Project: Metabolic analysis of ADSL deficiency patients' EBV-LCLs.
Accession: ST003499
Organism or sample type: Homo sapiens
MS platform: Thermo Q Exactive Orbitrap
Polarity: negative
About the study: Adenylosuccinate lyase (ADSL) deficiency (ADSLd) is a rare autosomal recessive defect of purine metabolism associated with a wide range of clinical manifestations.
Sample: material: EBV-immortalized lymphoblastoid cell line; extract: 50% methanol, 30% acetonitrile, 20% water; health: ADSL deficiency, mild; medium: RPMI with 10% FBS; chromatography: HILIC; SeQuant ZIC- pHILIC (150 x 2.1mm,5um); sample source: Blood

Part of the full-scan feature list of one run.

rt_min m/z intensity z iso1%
5.16 100.986 1.8e6 - -
5.26 151.026 2.3e6 - -
5.26 203.083 7.0e5 1 13
5.35 115.077 2.1e6 - -
5.37 84.009 6.9e5 - -
5.43 94.981 7.3e6 - -
5.47 94.981 8.2e6 - -
5.47 172.958 3.1e6 - -
5.54 84.009 7.2e5 - -
5.69 94.981 8.0e6 - -
5.73 166.054 3.5e6 - -
5.73 84.009 6.8e5 - -
5.83 84.009 7.1e5 - -
5.83 169.850 6.8e5 - -
5.88 80.917 6.8e5 - -
5.96 123.902 6.6e5 - -
6.00 116.072 2.8e6 1 6
6.00 125.125 1.0e6 - -
6.00 121.030 9.6e5 - -
6.08 124.122 2.3e7 1 6
6.08 100.986 1.8e6 - -
6.13 123.902 1.4e6 - -
6.13 96.970 8.4e5 - -
6.23 89.025 1.7e6 - -
6.23 84.009 7.4e5 - -
6.34 121.030 1.0e6 - -
6.36 96.970 7.0e6 - -
6.36 197.808 1.1e6 - -
6.36 195.811 7.7e5 - -
6.42 132.868 4.2e6 - -
6.42 187.038 1.1e6 1 10
6.44 115.059 6.8e5 - -
6.46 115.077 1.9e6 - -
6.48 121.030 9.6e5 - -
6.48 94.925 8.9e5 - -
6.50 96.970 2.1e7 - -
6.50 169.834 3.9e6 - -
6.52 134.895 3.5e6 - -
6.52 92.928 1.5e6 - -
6.52 103.999 6.4e5 - -
6.54 114.056 1.7e7 1 5
6.54 98.967 7.7e6 - -
6.54 136.892 1.1e6 - -
6.54 84.009 7.1e5 - -
6.59 134.865 3.7e6 - -
6.61 135.030 2.3e7 1 0
6.61 136.033 1.1e6 - -
6.63 132.868 5.4e6 - -
6.65 136.863 1.5e6 - -
6.67 98.967 8.4e6 - -
6.69 121.030 8.2e5 - -
6.73 92.928 2.9e6 - -
6.77 128.035 8.6e5 - -
6.77 273.102 7.6e5 1 16
6.80 89.025 1.8e6 - -
6.82 208.935 1.4e7 1 0
6.82 209.934 1.4e6 1 11
6.86 96.970 3.0e7 1 1
6.86 92.928 3.9e6 - -
6.86 286.912 2.9e6 - -
6.86 94.925 2.8e6 - -
6.86 246.057 1.4e6 - -
6.86 288.909 1.2e6 - -
6.88 232.925 1.1e6 - -
6.88 112.986 8.4e5 - -
6.92 128.035 1.2e6 - -
6.96 89.025 2.0e6 - -
6.98 115.077 2.0e6 - -
6.98 130.957 9.3e5 - -
6.98 197.808 6.6e5 - -
7.00 124.122 1.1e6 - -
7.03 89.024 2.1e6 - -
7.03 84.009 6.7e5 - -
7.03 103.999 6.1e5 - -
7.05 171.831 2.7e6 - -
7.05 170.833 2.1e6 - -
7.05 168.836 1.3e6 - -
7.05 172.830 1.1e6 - -
7.07 169.834 6.3e6 - -
7.07 167.837 4.8e6 - -
7.07 173.829 7.6e5 - -
7.09 87.045 1.5e6 - -
7.09 100.986 1.4e6 - -
7.11 166.054 2.9e6 - -
7.13 114.056 2.3e6 - -
7.15 215.033 3.4e6 - -
7.15 98.967 1.2e6 - -
7.15 217.030 1.2e6 1 7
7.15 134.895 7.3e5 - -
7.17 287.052 3.3e6 1 11
7.17 111.020 6.5e5 - -
7.19 101.061 2.7e6 - -
7.19 143.108 1.4e6 - -
7.19 129.092 7.7e5 - -
7.24 94.981 7.7e6 - -
7.28 115.077 2.1e6 - -
7.30 121.030 1.0e6 - -
7.30 84.009 7.7e5 - -
7.30 124.122 7.5e5 - -
7.32 180.067 2.9e6 1 11
